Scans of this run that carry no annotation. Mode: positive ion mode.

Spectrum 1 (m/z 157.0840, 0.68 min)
95.0454/62; 95.0798/49
97.0563/64; 106.9916/160
113.0947/53; 117.9551/51
125.0061/111; 128.0169/81
128.9482/79; 133.0314/49
143.0515/43; 150.9904/36
157.0814/999

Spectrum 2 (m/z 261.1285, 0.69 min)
83.0474/55; 142.9894/72
167.0371/86; 173.9205/62
191.1149/114; 202.9825/69
213.9739/100; 215.1018/65
227.0455/72; 233.0676/65
239.0427/124; 246.8996/96
261.1296/999

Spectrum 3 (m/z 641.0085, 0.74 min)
185.9471/636; 212.9981/636
247.9340/878; 259.9287/696
334.8972/726; 353.9365/726
380.0483/636; 395.2321/605
416.9320/999; 442.8835/666
452.9427/605; 456.9423/908
482.4537/969; 486.4736/969
512.8854/605; 523.4941/636
525.4925/908; 525.9691/757
572.7718/636; 583.8373/605
603.0160/666; 622.0333/878

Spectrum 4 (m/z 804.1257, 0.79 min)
166.0855/23; 181.0828/169
183.0469/23; 183.0989/999
184.1000/139; 185.0411/23
186.0845/24; 322.9784/28
363.0176/20; 388.0548/32
398.3629/22; 415.0460/21
419.3640/28; 423.1330/24
488.9798/25; 515.1737/23
518.9064/22; 622.0207/28
644.0110/142; 645.0102/34
645.1224/21; 704.3637/23

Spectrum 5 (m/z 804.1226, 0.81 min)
181.0807/90; 182.0875/22
183.0990/999; 184.1023/136
185.1004/31; 203.0544/22
271.0054/20; 296.8894/24
423.9303/24; 443.5364/20
445.4504/35; 446.0279/27
502.7594/29; 583.7714/22
642.0622/21; 644.0057/134
645.0098/35; 744.2294/21

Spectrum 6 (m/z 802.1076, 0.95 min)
165.0910/71; 181.0832/462
182.0876/67; 183.0976/999
237.9973/63; 253.0466/50
304.8611/50; 395.0025/42
397.4667/57; 411.0442/42
414.0262/48; 463.2617/46
464.9396/55; 465.9172/50
545.8268/42; 622.0203/44
627.0839/54; 643.9282/77
644.0170/186; 644.2132/55
649.4847/50; 705.9662/52

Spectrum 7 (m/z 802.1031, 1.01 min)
179.0716/76; 181.0524/86
181.0804/999; 183.0994/668
184.0988/86; 199.0780/92
203.0581/80; 217.0042/108
253.9116/105; 396.8809/76
412.8800/80; 433.4563/76
436.9916/111; 474.8024/99
538.0231/73; 540.0248/80
590.3755/92; 644.0090/229
705.9723/92; 706.9893/111
742.9975/83; 779.4385/108

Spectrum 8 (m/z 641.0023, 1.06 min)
212.9852/155; 235.0924/80
266.0238/124; 307.9581/88
312.9289/80; 318.0568/102
319.8617/71; 422.9184/80
424.9902/110; 436.9438/84
440.8286/102; 445.1276/80
455.9976/106; 479.9901/80
486.0353/75; 595.9749/110
602.0282/336; 619.1520/141
632.6966/128; 637.1505/84
637.9824/75; 641.0014/999

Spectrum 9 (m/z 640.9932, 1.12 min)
132.9911/173; 205.9492/165
227.9267/205; 227.9622/189
246.9115/142; 285.9512/252
293.0642/157; 314.9768/126
363.9282/173; 394.9518/134
411.9786/157; 472.1701/189
476.9120/212; 538.4599/173
540.0135/157; 562.4523/173
582.0250/385; 602.0214/999
602.0730/157; 602.9996/126
641.0015/228

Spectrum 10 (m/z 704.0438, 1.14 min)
84.9555/54; 186.9615/66
217.9707/78; 243.9436/54
267.0432/63; 317.3013/54
333.9429/87; 338.0508/93
349.0038/75; 440.1328/57
459.8833/78; 540.0206/90
583.4932/60; 602.0259/120
621.9839/63; 622.0427/72
644.0115/999; 645.0184/183
646.0057/102; 647.0324/57
649.3935/54; 673.7639/87

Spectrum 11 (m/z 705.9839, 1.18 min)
101.0450/51; 153.0147/61
284.7910/55; 326.0953/71
352.9845/51; 374.0631/74
386.0179/90; 403.9252/71
453.9889/67; 494.4307/77
575.9612/64; 603.0253/51
622.0337/125; 635.7458/74
644.0132/999; 645.0156/212
661.0795/58; 705.9870/93

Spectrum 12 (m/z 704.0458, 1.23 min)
222.1011/62; 244.0604/81
263.9344/74; 265.9444/60
274.8786/46; 327.9881/60
362.8719/51; 375.9298/42
395.0433/42; 396.9333/44
443.0899/42; 558.0131/55
601.9999/48; 603.9670/53
622.0159/78; 622.4588/67
635.3723/48; 642.9667/53
644.0120/999; 645.0073/205
650.4990/69; 677.9745/48

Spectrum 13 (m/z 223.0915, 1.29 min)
119.0841/43; 133.8746/45
137.1311/69; 145.0145/59
163.0753/52; 172.9534/50
177.0377/80; 198.9585/50
200.0317/73; 207.9524/43
216.9683/43; 223.0926/999

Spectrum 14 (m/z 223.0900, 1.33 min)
83.0851/999; 146.0948/825
174.0546/999

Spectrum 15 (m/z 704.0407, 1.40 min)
84.9099/36; 244.9124/38
269.9370/54; 337.9887/40
373.9582/54; 429.9251/40
460.9864/36; 540.0139/43
565.4318/43; 642.6159/52
643.8677/45; 644.0117/999
645.0145/168; 645.1777/38
647.3390/40

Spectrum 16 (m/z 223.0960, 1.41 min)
158.9883/111; 159.9681/65
166.0530/104; 223.0943/999

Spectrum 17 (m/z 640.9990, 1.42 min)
136.9893/113; 191.9623/183
226.9110/140; 285.9392/118
290.9951/118; 292.9294/210
328.9428/145; 351.9160/161
374.9010/220; 375.9496/145
406.8846/156; 429.9460/177
455.9811/134; 482.9310/145
484.4693/124; 496.0194/134
499.3169/210; 507.0124/134
518.0118/145; 545.0953/290
602.0255/553; 641.0012/999

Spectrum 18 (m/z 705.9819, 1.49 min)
235.0218/36; 288.9283/41
309.9756/34; 313.0027/40
394.4868/46; 395.0195/37
483.9695/31; 506.8936/46
522.8382/37; 527.1556/54
530.5200/56; 552.4494/33
602.0167/36; 602.0584/31
622.0337/107; 641.0004/34
644.0093/999; 644.0925/34
645.0131/140; 646.0024/87
646.0848/43; 705.9721/140

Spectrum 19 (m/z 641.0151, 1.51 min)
185.0318/397; 212.9209/250
265.9913/250; 371.0883/265
373.9996/411; 392.4788/558
393.9718/265; 399.9593/353
441.0166/308; 452.9835/558
460.9095/279; 475.9901/294
479.9880/294; 492.7799/323
540.0047/279; 549.1918/294
582.0052/294; 594.8416/294
601.9247/294; 602.0164/999
603.1692/294; 622.0134/382

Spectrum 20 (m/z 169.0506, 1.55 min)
111.0071/67; 111.0459/134
126.0200/83; 126.0840/118
140.9851/77; 142.9871/86
147.9861/61; 169.0474/999

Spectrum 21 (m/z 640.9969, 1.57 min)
129.9400/411; 204.9474/627
212.9185/392; 229.0322/392
231.9035/392; 269.9514/548
270.9237/450; 343.9221/470
345.8344/607; 435.9728/568
437.9816/431; 440.9536/392
453.9037/431; 455.9871/470
497.9139/548; 518.0184/705
542.0270/842; 574.9362/470
582.0239/470; 602.0274/999
603.0181/725; 613.4671/529

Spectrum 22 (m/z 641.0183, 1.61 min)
161.0186/410; 186.9622/377
262.9262/377; 267.1282/328
269.9636/393; 278.9566/311
317.0352/377; 336.0459/393
344.9251/442; 353.0245/737
370.9078/311; 376.7694/328
412.9605/492; 429.5211/360
437.8463/360; 456.0137/410
471.0195/279; 484.9939/639
511.0559/344; 518.0021/344
539.9936/426; 602.0089/999

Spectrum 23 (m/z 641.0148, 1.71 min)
212.9431/352; 261.0262/296
280.9829/333; 291.0494/500
314.0296/426; 351.0849/333
354.9591/388; 365.2725/518
371.9548/296; 410.9940/463
455.9757/333; 459.9826/388
473.9753/407; 479.0002/315
479.9882/352; 512.4830/444
515.1216/352; 518.0022/703
529.5064/407; 542.0006/906
602.0263/999; 603.0445/481

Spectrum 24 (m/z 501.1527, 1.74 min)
159.9922/91; 173.0446/97
185.0100/59; 185.0742/71
205.0171/77; 213.0826/109
230.9810/74; 237.1252/71
317.0872/139; 331.0992/82
335.9658/59; 366.9580/68
369.1115/59; 369.8870/59
383.0746/59; 407.0855/65
413.0204/65; 423.1151/74
424.0859/80; 424.9384/94
463.8524/106; 501.1530/999

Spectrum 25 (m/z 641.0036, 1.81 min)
161.0164/151; 231.9811/212
244.9266/127; 260.8756/109
284.0773/200; 304.1260/121
314.0627/109; 334.9399/133
341.1439/115; 358.0410/157
433.9902/109; 458.2073/151
473.0798/133; 479.8357/109
514.5344/121; 517.5819/176
574.9477/121; 582.0295/97
602.0208/327; 622.0534/224
639.3425/115; 641.0011/999

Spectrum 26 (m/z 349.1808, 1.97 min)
125.0571/63; 139.0317/47
153.0520/207; 154.0642/68
155.0621/45; 181.0669/60
185.0782/477; 186.0906/73
212.0762/52; 226.0939/66
234.1221/66; 244.0579/71
247.0519/60; 253.0880/79
296.1817/52; 297.0667/58
299.0488/71; 303.1060/52
331.1201/58; 347.1594/81
349.1832/999

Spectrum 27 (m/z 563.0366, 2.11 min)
228.9707/54; 239.0127/77
253.0204/56; 271.0303/123
273.0183/128; 276.0417/59
279.1348/64; 288.2194/56
293.0114/999; 294.0197/238
295.0201/64; 295.1350/56
295.1554/59; 340.2232/56
363.0103/95; 397.0086/59
431.0926/85; 455.9899/56
461.0957/67; 490.9180/56
540.4715/59; 561.1586/95

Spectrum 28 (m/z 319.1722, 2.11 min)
124.0745/64; 149.0613/58
153.1068/108; 159.0617/55
183.0310/86; 186.0939/86
192.0791/53; 224.0214/83
231.0472/55; 232.9867/66
235.1686/83; 252.9769/72
257.2401/61; 290.0091/69
291.0209/61; 316.2258/75
317.0720/64; 319.1693/999

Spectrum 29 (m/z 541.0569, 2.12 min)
108.0422/97; 156.0121/545
158.0046/67; 189.0421/89
264.0948/65; 267.1274/65
271.0306/999; 272.0318/124
273.0323/65; 273.0732/76
281.1213/67; 282.0348/84
290.0155/76; 294.0118/67
296.9236/67; 313.1337/65
333.0633/81; 336.3087/65
363.0151/173; 368.8558/65
412.7507/103; 474.9942/78

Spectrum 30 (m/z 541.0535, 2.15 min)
108.0417/47; 125.0215/37
156.0095/439; 236.9959/40
267.1577/65; 269.1353/82
271.0304/999; 272.0382/268
273.0286/93; 274.0393/50
289.9981/36; 323.1606/48
328.1292/40; 345.0133/47
347.1441/43; 368.0419/37
460.6585/45; 465.8907/39
481.0513/40; 502.5562/48
538.1307/47; 539.1500/57

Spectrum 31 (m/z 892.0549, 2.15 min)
156.0113/125; 271.0319/626
272.0377/42; 273.0066/27
273.0363/63; 293.0142/34
327.9590/22; 393.9544/23
395.9690/22; 409.1858/28
413.0178/22; 415.9766/34
475.9888/27; 540.0057/63
558.0148/41; 621.8863/27
622.0284/999; 623.0386/99
624.7260/23; 657.1184/26
689.0267/24; 756.8788/24

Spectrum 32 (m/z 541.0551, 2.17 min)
79.0194/26; 85.0261/31
155.8103/25; 156.0123/323
158.0117/30; 189.1271/30
191.0215/24; 219.1022/32
237.1017/31; 252.1484/29
253.1096/26; 267.1296/26
268.1482/24; 268.9860/32
269.1318/39; 271.0303/999
272.0370/126; 272.9841/35
347.0067/36; 397.0080/26
425.0085/29; 455.2282/25

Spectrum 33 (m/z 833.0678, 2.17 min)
123.0796/55; 156.0121/51
218.0231/48; 271.0483/93
293.0129/999; 294.0185/228
295.0152/245; 311.0198/133
328.1998/55; 333.8662/55
362.9908/48; 411.2283/48
558.0184/49; 563.0423/112
564.0389/51; 571.6929/48
603.0344/61; 622.0181/72
628.4596/59; 636.4075/53
700.6092/72; 814.0636/49

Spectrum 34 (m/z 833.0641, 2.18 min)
95.0444/40; 181.0601/66
203.0785/54; 209.1177/43
271.0304/116; 277.0708/54
293.0121/999; 294.0065/70
294.0326/84; 295.0101/89
311.0263/56; 447.1443/43
468.5714/41; 490.0573/46
503.0956/41; 507.9665/43
512.0927/54; 563.0440/123
564.0479/147; 565.0674/49
595.9717/40; 612.3649/43

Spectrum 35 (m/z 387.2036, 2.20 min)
95.0795/380; 113.0589/119
121.0634/102; 123.0796/173
125.0938/119; 135.1183/146
136.1039/150; 149.0907/122
151.0752/187; 161.1329/136
174.9843/85; 194.0216/85
207.0840/95; 207.1368/999
208.1411/235; 225.1479/194
227.1102/109; 282.1081/102
341.1642/105; 362.9971/194
371.0121/82; 371.2360/88

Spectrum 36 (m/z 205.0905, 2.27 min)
109.1005/75; 146.9925/82
148.9987/86; 158.0606/86
161.0095/82; 163.0237/82
189.0432/75; 195.0901/75
205.0887/999

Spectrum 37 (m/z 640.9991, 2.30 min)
184.0644/222; 287.8956/206
287.9523/198; 303.1343/206
329.0540/190; 340.1465/206
348.9979/246; 353.9651/190
386.8391/206; 467.1282/270
483.1552/222; 498.0121/285
498.0536/246; 529.6356/214
538.0300/333; 542.1617/238
573.1119/246; 574.0380/254
602.0230/491; 622.0444/428
624.0339/198; 640.9997/999

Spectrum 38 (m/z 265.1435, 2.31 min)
119.0879/71; 123.0809/57
155.1066/58; 158.0723/41
159.0847/53; 159.1145/48
168.0732/39; 173.1317/106
194.0901/41; 201.1316/42
207.0614/35; 209.1109/55
211.1079/42; 239.0104/53
244.0731/48; 249.0055/39
249.1342/39; 251.0848/50
251.1127/55; 254.0866/42
254.1354/57; 265.1407/999

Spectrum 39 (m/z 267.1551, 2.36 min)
162.9996/55; 175.0745/64
207.0710/87; 207.1032/116
245.0672/61; 249.1460/106
250.1557/64; 251.1280/71
252.0898/58; 265.1490/67
267.1561/999

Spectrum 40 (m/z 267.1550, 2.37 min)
145.0972/38; 161.0971/54
167.0713/54; 191.1000/115
198.9019/54; 202.8943/49
216.9675/52; 217.0698/66
248.0881/68; 249.1468/87
252.2072/40; 267.1573/999

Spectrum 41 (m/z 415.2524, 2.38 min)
87.0413/95; 89.0594/582
115.0371/76; 133.0845/999
177.1125/105; 200.9561/89
221.1415/86; 228.1256/76
233.1137/73; 239.1415/95
265.1678/140; 266.1447/83
299.0963/102; 327.1983/111
351.1344/92; 356.1706/80
367.0828/102; 370.1385/86
371.2567/86; 397.2426/137
413.2126/102; 415.2573/675

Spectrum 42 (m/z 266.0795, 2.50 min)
119.0845/93; 141.0666/85
159.0802/61; 161.0504/64
161.1329/106; 173.0374/80
177.0064/74; 179.1388/66
183.0806/85; 187.0760/154
191.0627/66; 192.0424/56
200.0438/95; 204.0737/66
211.0756/117; 216.0810/101
219.1043/58; 227.0644/66
234.0851/90; 249.1133/999
250.1224/103; 266.0784/313

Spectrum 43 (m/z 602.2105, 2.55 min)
131.0467/116; 161.0916/130
219.0191/125; 219.1021/195
220.1058/153; 225.1524/163
249.1137/999; 251.1285/246
267.0951/200; 267.1377/181
286.1025/130; 296.0710/112
314.0756/195; 320.1005/209
351.1294/121; 352.7133/130
408.0840/149; 415.1498/121
421.1477/144; 436.2241/121
590.1918/232; 602.2098/692

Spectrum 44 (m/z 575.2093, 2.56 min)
179.0698/90; 187.9710/66
233.0792/66; 237.1212/96
249.0267/69; 255.0086/72
299.0726/72; 305.0992/72
341.1619/69; 369.1166/66
374.0377/81; 381.0090/90
389.0189/66; 430.1293/69
438.0374/72; 444.6868/108
496.1929/78; 500.4831/93
504.6061/75; 531.1263/78
565.4149/78; 575.2178/999

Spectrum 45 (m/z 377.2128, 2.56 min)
100.9895/63; 116.9783/72
125.0976/85; 176.0647/60
177.0908/109; 183.0156/66
191.0913/81; 194.1219/166
217.0380/72; 219.0478/69
219.1056/103; 221.1232/72
229.0946/72; 235.0373/81
273.0627/72; 273.1441/63
285.9522/60; 307.0818/60
332.0808/85; 339.0285/75
347.0735/69; 377.2145/999

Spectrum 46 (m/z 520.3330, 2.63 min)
89.0589/210; 150.8971/250
151.0469/274; 175.0925/193
177.1154/193; 179.0307/201
181.0447/218; 243.9956/177
283.1556/322; 309.0622/177
318.0822/201; 328.1443/193
339.1130/258; 345.1052/258
347.1100/185; 415.6505/298
440.6720/226; 503.3151/999
504.3039/395; 505.3272/234
512.9845/314; 520.3399/854

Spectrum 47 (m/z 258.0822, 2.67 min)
151.0287/51; 152.9888/51
166.0755/53; 177.0129/53
179.0338/73; 199.0769/58
211.0542/102; 213.0667/60
216.0568/63; 217.0637/60
222.0728/68; 222.2076/53
223.0576/87; 227.0676/90
237.0278/51; 237.0651/80
237.0880/53; 240.0759/63
241.1014/82; 245.0755/70
249.0806/53; 258.0825/999

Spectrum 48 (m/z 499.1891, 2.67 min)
124.9900/101; 128.9168/64
203.0479/73; 237.1001/92
241.1661/76; 259.0812/86
267.1173/95; 279.0464/79
288.9022/73; 325.0665/92
339.0352/95; 344.9926/67
351.0485/67; 353.0886/122
364.1226/104; 418.9388/86
435.1188/98; 481.1138/76
487.1607/73; 490.1693/64
496.3011/95; 499.1931/999

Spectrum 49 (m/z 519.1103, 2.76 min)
89.0660/82; 114.0592/96
133.0798/89; 178.0667/113
181.0491/133; 267.1561/82
275.1398/86; 277.1014/89
289.1779/113; 309.1900/147
318.0648/75; 335.0974/116
360.0693/103; 374.8158/75
403.3997/92; 410.4643/92
411.0157/99; 453.1384/79
491.0226/82; 499.2814/79
501.1180/164; 519.1149/999

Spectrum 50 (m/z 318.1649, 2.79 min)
125.0252/76; 131.0463/106
155.1042/96; 159.0807/83
168.0361/60; 181.0410/56
204.0549/76; 229.1207/73
233.9858/73; 237.0593/86
241.1608/73; 255.0816/109
269.0863/126; 269.1375/76
288.0831/93; 294.1152/66
298.0796/86; 301.1270/63
307.0233/96; 314.0807/76
316.1840/119; 318.1623/999

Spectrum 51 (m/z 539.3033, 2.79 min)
137.0606/62; 197.0856/26
205.0431/27; 268.1743/31
297.1586/37; 324.0977/38
346.9817/24; 355.0283/33
375.8994/24; 377.6665/24
381.1933/28; 396.0216/28
425.2389/25; 449.2171/31
463.0684/26; 463.1742/27
488.6733/24; 489.0131/28
496.5151/31; 513.6568/34
535.2662/25; 539.3035/999

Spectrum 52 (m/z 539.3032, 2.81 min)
103.0538/58; 108.0195/39
119.0871/53; 142.0285/41
181.0559/48; 184.0737/44
211.1698/55; 228.9334/39
236.1049/42; 246.9210/41
249.0628/39; 267.1543/65
285.1394/53; 286.1449/86
363.9719/60; 379.0484/55
411.2609/41; 426.9619/46
435.1988/42; 527.2805/49
535.9888/41; 539.3019/999

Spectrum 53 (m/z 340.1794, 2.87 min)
111.0440/114; 137.0644/90
160.1196/78; 165.0508/78
172.0326/93; 174.0670/63
194.0906/72; 198.1002/75
199.0734/90; 210.1255/117
218.0724/72; 233.0408/75
251.0809/63; 255.2072/57
261.0904/57; 281.1376/72
297.0832/75; 302.0046/72
303.1251/87; 311.1267/57
323.1903/84; 340.1743/999

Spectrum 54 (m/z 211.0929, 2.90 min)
81.0712/46; 84.9645/94
137.0395/60; 139.0814/100
178.0569/112; 178.9104/57
183.0848/94; 195.1204/69
207.0788/94; 211.0907/999

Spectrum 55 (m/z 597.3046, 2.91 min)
87.1039/82; 91.0399/82
145.0608/77; 156.0572/63
163.0375/93; 167.0659/112
217.0836/211; 223.0802/88
235.0919/115; 247.1058/74
265.1117/118; 307.1342/110
319.0684/77; 351.1022/68
362.1545/96; 364.0388/82
401.1439/77; 406.1062/74
549.1639/88; 555.2278/71
562.1335/68; 597.3085/999

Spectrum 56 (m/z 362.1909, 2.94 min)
91.0528/41; 92.0577/27
137.0574/35; 144.0787/37
163.0684/35; 167.0712/24
187.0224/23; 201.0898/45
203.1767/31; 205.0881/41
205.1301/34; 220.0570/34
221.0582/22; 232.0600/34
303.1096/34; 305.0810/27
307.1817/29; 308.9878/48
333.1167/38; 342.2568/30
360.1858/69; 362.1915/999

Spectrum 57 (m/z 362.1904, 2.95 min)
123.0404/94; 146.0997/107
150.0675/52; 151.0648/84
153.0908/91; 162.0623/62
175.1456/62; 181.0491/146
189.0950/78; 228.1811/88
237.0594/71; 251.0901/91
265.1428/78; 277.0074/68
279.1076/65; 281.0510/65
291.0813/78; 297.9865/65
310.8962/68; 311.0837/78
327.1952/62; 362.1887/999

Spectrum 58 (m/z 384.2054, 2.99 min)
81.0686/34; 83.0497/27
101.0574/42; 116.9839/26
123.0724/34; 177.0948/39
181.0452/33; 188.1016/59
205.1303/102; 207.1033/31
234.0228/33; 243.9512/33
283.1678/29; 313.0807/28
353.0359/32; 360.0626/33
365.1925/32; 381.1926/29
382.0834/33; 382.1930/71
382.7042/41; 384.2062/999

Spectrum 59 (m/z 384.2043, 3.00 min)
196.0904/20; 197.1100/14
205.1320/35; 209.1250/15
212.0868/20; 239.0934/15
239.1703/14; 249.1658/13
261.0268/22; 280.0628/13
283.1781/19; 299.1012/18
310.0839/20; 336.0134/13
367.1784/13; 372.0119/28
373.1076/14; 373.7160/15
379.2784/20; 381.7036/61
382.1967/21; 384.2038/999

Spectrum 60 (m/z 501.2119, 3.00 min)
107.0482/43; 120.0676/41
133.0886/43; 147.0217/55
211.1674/53; 219.9760/46
225.1526/41; 231.0217/68
268.0949/41; 269.0378/53
275.1217/41; 284.9679/43
313.1497/45; 327.1118/45
339.0250/55; 349.1367/66
442.0701/64; 498.1936/123
498.7079/121; 499.1594/71
499.2368/61; 501.2082/999

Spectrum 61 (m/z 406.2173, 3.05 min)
107.0652/27; 139.1115/33
177.1081/30; 188.1026/107
203.0408/39; 207.0264/27
223.0503/23; 248.1094/34
250.9392/32; 256.2173/61
267.0063/32; 271.1392/37
309.1617/24; 371.0208/23
374.0846/35; 377.4439/27
395.2137/34; 395.7322/27
403.2043/42; 403.7102/96
404.2094/82; 406.2178/999

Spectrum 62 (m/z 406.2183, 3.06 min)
129.1024/21; 144.0747/27
160.0562/33; 169.0914/19
186.0594/23; 197.0452/25
198.0604/20; 199.1236/27
223.9248/33; 240.1046/23
277.0947/19; 302.1115/25
308.1573/31; 313.2228/23
336.0832/30; 345.1206/19
356.0060/26; 374.1023/32
389.1974/35; 396.2289/24
404.2078/53; 406.2166/999

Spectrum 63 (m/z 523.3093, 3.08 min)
114.0945/86; 119.0074/68
123.1157/80; 141.0849/63
153.0659/68; 188.9383/57
232.9449/86; 234.0823/74
242.9396/60; 286.0886/60
287.1501/63; 295.2016/111
298.0722/80; 309.1755/80
312.9521/63; 330.8807/60
350.0337/80; 399.1522/68
420.0001/71; 506.2111/71
521.2452/111; 523.3087/999
